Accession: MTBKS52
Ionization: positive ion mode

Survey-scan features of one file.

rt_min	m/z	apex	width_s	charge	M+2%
15.16	111.520	1.6e2	47	-	-
15.18	100.508	2.3e2	45	-	-
15.18	141.982	1.2e2	4	-	-
15.18	112.517	1.0e2	46	-	-
15.18	541.203	8.1e1	17	1	-
15.18	186.983	6.8e1	12	-	-
15.19	313.274	1.4e2	16	-	-
15.19	140.995	9.6e1	52	-	-
15.20	182.964	7.3e1	44	-	-
15.23	507.266	2.1e2	29	-	-
15.23	113.015	9.7e1	43	-	-
15.28	243.884	7.5e1	7	-	-
15.31	471.329	6.3e1	10	-	-
15.31	186.982	6.7e1	14	-	-
15.36	593.272	2.5e2	4	1	-
15.38	427.299	7.2e1	6	-	-
15.49	383.274	7.4e1	4	-	-
15.55	552.550	6.7e1	12	-	-
15.61	550.531	6.6e1	8	1	-
15.64	617.419	6.4e1	6	1	-
15.72	406.333	6.4e1	11	-	-
15.75	538.532	7.2e1	37	-	-
15.77	564.548	7.8e1	53	-	-
15.78	606.595	6.7e1	23	-	-
15.79	592.579	6.6e1	28	-	-
15.81	594.598	6.6e1	5	-	-
15.82	606.590	6.4e1	14	-	-
15.83	618.588	7.0e1	23	-	-
15.86	144.984	6.7e1	43	-	-
15.87	566.563	7.3e1	5	-	-
15.88	441.310	8.1e1	5	-	-
15.89	594.585	6.8e1	5	-	-
15.91	554.560	6.3e1	12	-	-
15.91	485.343	6.2e1	10	1	-
15.92	618.596	6.9e1	5	-	-
15.92	782.574	6.5e1	10	1	-
15.93	782.564	6.6e1	16	1	-
15.97	650.648	6.2e1	5	-	-
15.98	813.513	9.3e1	7	1	-
15.99	937.581	1.1e2	10	1	25
15.99	592.581	7.8e1	9	1	-
15.99	441.310	7.0e1	7	1	-
16.01	284.296	1.5e2	4	-	-
16.01	634.625	6.4e1	24	1	-
16.01	554.565	6.3e1	13	-	-
16.01	564.542	6.3e1	4	-	-
16.02	578.564	8.4e1	43	-	-
16.04	576.547	6.7e1	6	-	-
16.04	144.982	6.2e1	7	-	-
16.05	599.411	9.5e1	3	-	-
16.06	367.283	1.2e2	3	1	-
16.06	552.547	7.7e1	28	-	-
16.06	606.598	6.7e1	10	-	-
16.07	594.593	7.7e1	26	1	-
16.07	624.638	6.4e1	18	-	-
16.08	310.308	7.0e2	5	1	-
16.08	782.574	6.8e1	4	-	-
16.08	590.560	7.3e1	42	-	-
16.09	608.609	7.9e1	15	1	-
16.09	620.607	7.1e1	37	-	-
16.10	622.625	6.9e1	39	1	-
16.10	604.580	6.5e1	16	-	-
16.13	568.577	7.1e1	13	-	-
16.13	636.639	6.6e1	57	-	-
16.14	592.575	8.4e1	40	-	-
16.14	552.542	6.8e1	5	-	-
16.16	582.587	6.8e1	9	-	-
16.17	606.591	8.1e1	39	-	-
16.21	604.575	6.3e1	10	-	-
16.23	336.325	2.4e2	4	1	-
16.24	566.561	8.4e1	26	1	-
16.29	580.578	8.1e1	51	-	-
16.31	578.558	7.2e1	16	-	-
16.32	608.602	8.3e1	13	-	-
16.33	620.605	7.2e1	12	-	-
16.33	568.575	6.8e1	25	-	-
16.33	632.594	6.6e1	4	-	-
16.35	564.550	6.8e1	4	-	-
16.36	618.594	6.9e1	32	-	-
16.39	608.612	6.9e1	10	-	-
16.40	622.627	6.4e1	4	1	95
16.40	576.545	6.2e1	22	-	-
16.46	144.984	7.4e1	67	-	-
16.50	664.662	6.2e1	25	-	-
16.50	582.589	6.2e1	11	-	-
16.52	636.629	6.5e1	7	-	-
16.52	634.621	7.1e1	28	-	-
16.55	646.612	6.6e1	3	-	-
16.56	618.591	6.4e1	15	-	-
16.57	608.606	7.1e1	16	-	-
16.57	620.605	7.1e1	17	1	-
16.62	101.070	1.3e2	99	-	-
16.63	618.583	6.3e1	7	-	-
16.69	803.544	2.7e2	3	1	19
16.69	149.025	1.1e2	5	-	-
16.70	413.262	1.2e3	4	1	-
16.70	391.281	3.8e2	3	1	-
16.71	636.640	6.8e1	18	-	-
16.72	610.183	9.9e1	9	-	-
16.72	611.187	7.2e1	5	-	-
16.73	393.293	3.4e2	3	1	-
16.74	393.296	2.9e2	6	1	-
16.74	596.604	6.4e1	5	1	-
16.76	608.602	6.7e1	10	-	-
16.80	610.619	7.3e1	19	-	-
16.83	636.632	6.5e1	5	-	-
16.89	618.587	7.5e1	13	-	-
16.89	650.642	6.8e1	5	-	-
16.91	566.564	7.2e1	14	-	-
16.91	564.546	6.6e1	18	-	-
16.93	541.120	6.7e1	6	1	-
16.93	660.627	6.4e1	7	-	-
16.94	536.161	9.9e1	5	1	-
16.94	608.604	7.4e1	9	-	-
16.95	265.963	6.6e1	34	-	-
17.00	580.577	7.6e1	33	-	-
17.01	566.558	6.9e1	9	-	-
17.01	957.549	2.3e2	5	1	-
17.01	594.591	7.7e1	20	-	-
17.04	697.653	1.0e2	5	-	-
17.04	1027.552	8.5e1	9	-	-
17.05	338.874	6.9e2	2	-	-
17.05	675.670	6.9e2	3	-	-
17.05	321.313	4.0e2	4	1	-
17.05	250.177	3.6e2	4	1	-
17.05	338.778	2.2e2	2	-	-
17.05	340.031	1.9e2	3	-	-
17.05	266.172	1.3e2	3	-	-
17.05	360.326	1.3e2	4	1	-
17.05	340.777	9.1e1	3	-	-
17.05	340.527	6.5e1	4	-	-
17.06	959.564	1.1e3	8	1	20
17.06	406.325	1.5e2	3	-	-
17.06	312.328	1.3e2	4	-	-
17.06	677.672	1.1e2	3	-	-
17.06	340.169	8.5e1	4	-	-
17.06	954.612	1.3e2	7	1	-
17.07	933.516	1.8e2	8	1	-
17.07	646.614	6.6e1	11	-	-
17.08	562.528	7.2e1	24	-	-
17.09	853.450	1.0e2	8	1	-
17.10	662.646	7.5e1	13	-	-
17.10	596.604	7.4e1	18	1	-
17.11	893.485	1.1e2	9	1	-
17.12	610.619	7.2e1	4	1	-
17.12	604.580	8.4e1	4	-	-
17.12	630.589	7.1e1	23	-	-
17.13	441.296	3.1e2	14	1	-
17.13	632.603	8.9e1	29	-	-
17.13	582.590	7.8e1	24	-	-
17.14	419.313	1.7e2	13	1	-
17.14	620.609	9.4e1	13	-	-
17.14	566.566	8.7e1	10	-	-
17.14	576.544	7.3e1	27	-	-
17.14	607.591	7.2e1	54	-	-
17.14	678.670	6.4e1	8	-	-
17.14	633.601	6.4e1	12	-	-
17.15	442.306	8.7e1	8	-	-
17.16	578.560	8.9e1	16	-	-
17.16	610.611	8.0e1	6	-	-
17.17	650.650	7.6e1	21	-	-
17.17	652.659	6.7e1	5	-	-
17.17	674.653	6.6e1	13	1	-
17.17	538.532	6.6e1	17	-	-
17.17	634.618	9.9e1	46	1	-
17.17	592.575	9.5e1	47	-	-
17.17	632.604	9.1e1	26	-	-
17.17	596.601	8.0e1	6	-	-
17.17	660.630	7.4e1	29	-	-
17.18	594.590	1.0e2	44	-	-
17.18	616.573	6.9e1	23	-	-
17.18	680.661	6.3e1	4	-	-
17.19	646.621	8.3e1	12	-	-
17.19	564.546	7.5e1	16	-	-
17.20	674.643	6.4e1	5	-	-
17.21	265.962	9.5e1	11	-	-
17.21	566.559	9.0e1	25	-	-
17.22	606.590	1.1e2	35	-	-
17.22	265.966	9.2e1	10	-	-
17.22	660.640	8.1e1	19	-	-
17.22	619.585	6.5e1	8	-	-
17.23	608.609	9.9e1	15	-	-
17.23	644.602	7.0e1	20	-	-
17.24	620.603	1.1e2	12	-	-
17.24	590.561	8.3e1	59	-	-
17.24	638.634	6.5e1	9	-	-
17.25	792.586	9.6e1	10	-	-
17.25	421.329	7.8e1	7	-	-
17.25	562.533	6.3e1	4	-	-
17.27	622.435	1.2e2	5	-	-
17.27	443.324	8.0e1	14	-	-
17.27	650.653	7.8e1	6	-	-
17.27	623.622	6.3e1	21	-	-
17.27	588.544	6.3e1	19	-	-
17.28	708.508	1.7e2	5	-	-
17.28	663.453	1.1e2	6	1	-
17.28	610.624	8.9e1	9	-	-
17.28	564.542	7.9e1	9	-	-
17.28	662.654	7.8e1	20	1	-
17.28	750.519	4.4e2	6	1	18
17.28	764.532	2.6e2	6	1	-
17.28	694.494	8.5e1	3	-	-
17.28	604.568	7.9e1	5	-	-
17.29	685.432	3.1e2	6	1	-
17.29	399.312	8.4e1	11	-	-
17.29	633.599	6.2e1	15	-	-
17.30	709.515	9.7e1	4	-	-
17.30	618.590	8.4e1	17	1	-
17.30	582.591	8.1e1	32	1	-
17.30	590.556	7.8e1	12	-	-
17.30	678.668	6.6e1	5	-	-
17.30	706.686	6.4e1	6	-	-
17.31	630.583	7.0e1	12	-	-
17.32	580.577	8.5e1	6	-	-
17.32	616.562	6.9e1	4	-	-
17.33	636.635	9.6e1	14	-	-
17.33	608.601	9.2e1	6	-	-
17.34	624.626	8.0e1	5	-	-
17.34	652.648	7.0e1	5	-	-
17.34	421.324	8.9e1	7	-	-
17.34	664.669	8.0e1	12	-	-
17.34	562.533	6.3e1	3	-	-
17.35	638.650	8.1e1	18	-	-
17.35	158.965	7.7e1	25	-	-
17.35	680.668	7.2e1	8	-	-
17.35	602.556	6.9e1	33	-	-
17.36	664.660	8.2e1	8	-	-
17.37	621.431	4.6e2	17	1	-
17.37	580.574	9.1e1	27	-	-
17.38	619.583	6.8e1	3	-	-
17.39	430.913	7.0e1	22	-	-
17.39	678.654	6.9e1	4	-	-
17.39	593.579	6.2e1	8	-	-
17.39	620.605	1.2e2	27	-	-
17.39	596.606	8.4e1	10	1	-
17.39	610.614	8.0e1	14	-	-
17.39	660.642	6.8e1	4	-	-
17.40	648.637	8.7e1	41	-	-
17.41	618.591	8.7e1	6	-	-
17.43	622.619	1.0e2	47	-	-
17.43	265.963	9.8e1	12	-	-
17.43	568.568	7.5e1	5	-	-
17.44	564.543	8.2e1	25	-	-
17.45	550.528	6.9e1	40	-	-
17.45	609.596	6.3e1	12	-	-
17.45	608.605	1.2e2	12	-	-
17.45	676.665	7.7e1	42	-	-
17.45	616.566	6.2e1	3	-	-
17.46	624.632	9.7e1	7	-	-
17.46	678.682	6.8e1	8	1	-
17.46	574.532	6.2e1	10	-	-
17.47	622.440	1.7e2	10	1	-
17.48	644.514	6.3e1	4	-	-
17.49	792.558	7.7e2	3	1	18
17.49	865.501	4.6e2	3	1	-
17.49	904.508	1.3e2	4	-	-
17.49	610.621	8.9e1	22	-	-
17.49	676.655	7.7e1	4	-	-
17.49	1001.472	6.9e1	3	-	-
17.49	1221.746	6.7e1	4	1	-
17.50	797.509	7.5e3	3	1	15
17.50	771.460	9.5e2	3	1	14
17.50	731.430	6.3e2	3	1	-
17.50	691.397	5.1e2	3	1	14
17.50	821.538	3.8e2	6	1	14
17.50	753.400	2.8e2	3	1	-
17.50	613.481	2.8e2	4	1	-
17.50	1572.032	2.1e2	3	1	57
17.50	813.491	1.6e2	4	1	27
17.50	793.431	1.6e2	4	1	-
17.50	833.462	1.4e2	3	1	-
17.50	806.559	1.3e2	3	-	-
17.50	552.544	7.3e1	40	-	-
17.50	652.654	6.6e1	9	-	-
17.50	1021.638	1.8e2	5	1	22
17.50	646.622	7.8e1	5	-	-
17.50	765.444	7.4e1	3	-	-
17.51	662.649	8.3e1	20	-	-
17.51	618.594	7.8e1	13	-	-
17.51	690.675	6.9e1	20	-	-
17.51	562.531	6.4e1	9	-	-
17.52	646.615	8.6e1	21	-	-
17.52	596.602	8.1e1	14	-	-
17.53	604.574	8.1e1	29	-	-
17.53	652.669	7.2e1	7	-	-
17.53	644.607	7.0e1	5	-	-
17.54	606.591	9.9e1	14	-	-
17.54	636.635	9.3e1	27	-	-
17.54	664.662	7.6e1	8	-	-
17.54	554.559	6.9e1	22	-	-
17.55	630.584	6.8e1	10	-	-
17.55	638.635	6.6e1	5	-	-
17.56	578.565	7.6e1	3	-	-
17.58	566.564	6.7e1	5	-	-
17.59	201.233	6.7e1	4	-	-
17.60	171.184	3.0e2	4	-	-
17.60	100.112	1.7e2	3	-	-
17.62	1021.647	8.1e1	12	-	-
17.64	734.790	7.2e1	7	-	-
17.66	1042.790	6.9e1	9	-	-
17.66	802.787	6.6e1	13	-	-
17.67	430.911	2.7e2	12	1	-
17.67	158.965	1.7e2	14	-	-
17.67	974.807	8.0e1	7	-	-
17.67	662.641	7.4e1	2	-	-
17.67	672.632	6.7e1	19	-	-
17.67	226.952	3.6e2	13	-	-
17.67	566.888	1.6e2	11	-	-
17.67	469.922	7.9e1	13	-	-
17.68	770.845	1.4e2	11	-	-
17.68	838.832	1.2e2	10	-	-
17.69	702.861	1.6e2	11	-	-
17.69	498.899	1.4e2	11	-	-
17.69	906.820	1.0e2	10	-	-
17.69	678.668	6.6e1	11	-	-
17.70	362.925	1.7e2	12	-	-
17.70	634.872	1.5e2	11	-	-
17.70	660.640	7.2e1	4	-	-
17.70	650.647	7.1e1	7	-	-
17.70	632.597	7.0e1	9	-	-
17.72	664.658	8.4e1	7	-	-
17.72	662.648	7.1e1	6	-	-
17.72	741.871	6.5e1	12	-	-
17.72	630.586	6.8e1	6	-	-
17.73	624.632	8.4e1	8	-	-
17.73	604.567	7.9e1	8	-	-
17.73	660.631	7.0e1	6	-	-
17.74	265.963	1.2e2	11	-	-
17.74	606.585	9.5e1	14	-	-
17.75	606.594	7.9e1	3	-	-
17.75	596.606	7.2e1	11	-	-
17.76	608.601	9.0e1	13	-	-
17.76	618.586	8.0e1	6	-	-
17.76	576.543	7.3e1	13	-	-
17.77	648.635	8.4e1	7	1	-
17.77	593.576	6.4e1	14	-	-
17.78	632.604	7.9e1	7	-	-
17.78	578.560	7.7e1	9	-	-
17.78	568.574	6.6e1	6	1	-
17.78	562.528	6.3e1	17	-	-
17.78	674.651	6.2e1	3	-	-
17.79	592.572	9.4e1	15	-	-
17.79	609.602	6.5e1	6	-	-
17.80	144.981	3.5e2	9	-	-
17.80	103.958	1.1e2	6	-	-
17.81	490.813	6.0e2	2	-	-
17.81	453.783	4.1e2	2	-	-
17.81	494.809	2.5e2	2	-	-
17.81	146.981	2.1e2	9	-	-
17.82	149.955	1.8e2	2	-	-
17.82	304.890	6.5e1	2	-	-
17.83	115.966	1.6e2	3	-	-
17.83	223.989	1.2e2	3	-	-
17.83	153.955	1.0e2	3	-	-
17.83	271.892	6.9e1	3	-	-
17.83	117.962	6.5e1	2	-	-
17.83	243.885	2.4e2	3	-	-
17.83	182.967	2.4e2	4	-	-
17.83	282.909	1.3e2	5	-	-
17.83	284.909	1.1e2	4	1	-
17.83	303.883	1.1e2	4	-	-
17.83	286.895	7.4e1	3	-	-
17.84	165.985	7.0e1	7	-	-
17.85	274.859	8.3e1	4	-	-
17.87	239.890	6.4e1	7	-	-
17.88	241.882	4.8e2	7	1	-
17.88	282.912	1.1e2	5	-	-
17.88	313.813	1.0e2	5	-	-
17.88	254.914	8.3e1	7	-	-
17.88	253.907	6.9e1	4	-	-
17.88	353.835	6.6e1	4	-	-
17.89	258.887	1.9e2	7	-	-
17.89	213.890	1.1e2	6	-	-
17.89	341.809	1.1e2	5	-	-
17.91	199.982	6.5e1	4	-	-
17.93	128.952	2.0e2	18	-	-
17.93	111.982	9.3e1	8	-	-
17.94	158.960	4.7e2	18	-	-
17.94	110.018	1.8e2	17	-	-
17.94	182.982	1.5e2	10	-	-
17.94	169.979	6.7e1	8	-	-
17.94	159.968	6.7e1	7	-	-
17.94	112.959	6.7e1	7	-	-
17.95	130.967	2.7e2	21	-	-
17.99	154.990	1.5e2	18	-	-
17.99	111.977	9.5e1	6	-	-
18.00	234.947	1.3e2	6	-	-
18.03	171.994	6.4e1	7	-	-
18.05	193.921	1.2e2	20	-	-
18.05	114.968	7.2e1	11	-	-
18.12	182.985	1.1e2	8	-	-
18.14	142.962	7.3e1	29	-	-
18.16	113.961	6.0e2	30	1	-
18.16	111.971	8.7e1	16	-	-
18.18	139.966	7.1e1	15	-	-
18.22	258.886	1.1e2	21	-	-
18.24	141.957	5.7e2	51	-	-
18.24	246.863	1.0e2	21	-	-
18.27	182.987	6.4e1	4	-	-
18.42	258.887	7.4e1	20	-	-
